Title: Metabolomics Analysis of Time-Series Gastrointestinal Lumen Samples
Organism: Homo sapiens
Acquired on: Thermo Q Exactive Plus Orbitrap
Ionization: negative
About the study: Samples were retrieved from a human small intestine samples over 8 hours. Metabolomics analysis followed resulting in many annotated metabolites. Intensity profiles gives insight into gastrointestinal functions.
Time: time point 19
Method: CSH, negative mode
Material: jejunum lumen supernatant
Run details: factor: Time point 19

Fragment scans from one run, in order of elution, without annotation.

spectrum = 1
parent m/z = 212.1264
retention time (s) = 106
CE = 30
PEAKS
92.0490,29
134.0265,6
136.0420,25
140.9997,33
146.0958,50
148.1114,100
156.0108,21

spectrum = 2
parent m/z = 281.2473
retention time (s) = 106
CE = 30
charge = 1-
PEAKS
74.7784,1
75.1430,1
83.2296,2
87.6798,2
275.9597,1
281.2473,100

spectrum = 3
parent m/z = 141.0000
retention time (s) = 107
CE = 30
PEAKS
77.8523,91
83.8061,100

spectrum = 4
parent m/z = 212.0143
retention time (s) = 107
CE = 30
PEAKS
92.0489,30
134.0265,7
136.0418,24
140.9998,33
146.0957,45
148.1114,100
156.0108,22
212.0109,7

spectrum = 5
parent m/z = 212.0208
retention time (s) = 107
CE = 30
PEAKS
92.0488,34
134.0262,5
136.0421,24
140.9997,33
146.0959,49
148.1115,100
156.0106,20
212.0240,5

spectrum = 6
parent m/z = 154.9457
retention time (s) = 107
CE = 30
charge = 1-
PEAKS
154.9456,100
155.0345,1

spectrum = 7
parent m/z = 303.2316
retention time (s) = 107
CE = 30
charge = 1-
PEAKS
83.0483,1
177.0907,1
200.0149,1
205.1951,3
231.2105,1
259.2418,11
285.2193,1
303.2315,100

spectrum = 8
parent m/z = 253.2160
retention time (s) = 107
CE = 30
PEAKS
78.0023,1
138.9289,1
158.8442,1
210.9045,1
253.2161,100

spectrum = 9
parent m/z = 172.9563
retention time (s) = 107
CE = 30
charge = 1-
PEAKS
154.9456,100
172.9563,18

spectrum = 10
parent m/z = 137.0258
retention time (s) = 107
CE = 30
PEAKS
70.1840,7
76.9683,15
94.9789,100
110.7802,6
120.4720,7
121.9745,6

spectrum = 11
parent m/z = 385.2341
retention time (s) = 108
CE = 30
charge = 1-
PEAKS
203.0241,7
259.2420,8
303.2327,100
385.2346,18

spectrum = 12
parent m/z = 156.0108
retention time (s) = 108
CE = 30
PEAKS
78.9716,2
79.9793,2
92.0489,46
156.0107,100

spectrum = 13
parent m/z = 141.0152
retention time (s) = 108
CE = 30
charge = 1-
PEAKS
71.5108,100
99.1997,94
137.5431,91

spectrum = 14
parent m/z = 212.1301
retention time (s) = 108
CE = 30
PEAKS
92.0488,29
134.0267,5
136.0421,22
140.9998,31
146.0957,50
148.1115,100
156.0106,21

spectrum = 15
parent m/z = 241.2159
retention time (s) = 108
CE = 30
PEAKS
77.1067,2
154.9453,3
162.1775,2
241.2160,100

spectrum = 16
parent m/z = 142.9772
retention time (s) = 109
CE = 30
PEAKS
122.1639,22
142.9774,100

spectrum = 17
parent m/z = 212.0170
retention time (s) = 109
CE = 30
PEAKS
92.0488,33
134.0264,6
136.0420,24
140.9997,36
146.0957,46
148.1114,100
156.0108,26

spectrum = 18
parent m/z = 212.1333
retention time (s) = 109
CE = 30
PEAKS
92.0489,30
136.0421,25
140.9997,32
146.0957,49
148.1114,100
156.0106,21

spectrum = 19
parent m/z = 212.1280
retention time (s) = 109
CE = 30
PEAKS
92.0489,29
136.0421,23
140.9998,32
146.0957,47
148.1114,100
156.0108,21

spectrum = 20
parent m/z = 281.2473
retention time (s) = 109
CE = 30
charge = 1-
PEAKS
80.9831,1
85.8772,1
185.9580,1
203.0252,2
281.2472,100

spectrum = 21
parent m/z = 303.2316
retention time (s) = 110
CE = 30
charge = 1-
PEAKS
202.8365,1
205.1951,3
231.2098,1
259.2419,12
299.9594,1
303.2316,100

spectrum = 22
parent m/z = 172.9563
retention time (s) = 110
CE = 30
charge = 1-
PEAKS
154.9456,100
172.9562,19

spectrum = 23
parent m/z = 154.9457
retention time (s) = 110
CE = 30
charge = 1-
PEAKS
72.9916,1
154.9456,100

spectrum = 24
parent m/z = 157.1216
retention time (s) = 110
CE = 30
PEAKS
70.0973,3
75.0065,3
85.8789,3
93.0524,13
96.9747,17
98.9374,7
113.9246,49
157.1218,100

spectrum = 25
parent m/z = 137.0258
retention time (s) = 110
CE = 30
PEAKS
76.9684,17
89.4211,8
94.9789,100
101.7227,6
110.2627,7

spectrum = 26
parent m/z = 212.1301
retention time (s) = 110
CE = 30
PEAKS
92.0489,30
134.0265,7
136.0422,25
140.9998,33
146.0958,49
148.1114,100
156.0106,24

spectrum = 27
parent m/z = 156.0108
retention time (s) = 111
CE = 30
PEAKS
78.9716,5
92.0489,50
156.0107,100

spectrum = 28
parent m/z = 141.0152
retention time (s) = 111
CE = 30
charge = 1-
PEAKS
71.9790,100
119.8402,81
127.0650,88
141.0181,96

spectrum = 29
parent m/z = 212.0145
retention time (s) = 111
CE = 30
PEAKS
92.0489,29
134.0266,6
136.0421,22
140.9998,32
146.0958,48
148.1115,100
156.0108,18
212.0120,6

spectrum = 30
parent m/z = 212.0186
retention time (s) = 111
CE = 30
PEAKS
92.0489,33
134.0264,5
136.0419,25
140.9998,36
146.0958,53
148.1114,100
156.0109,23
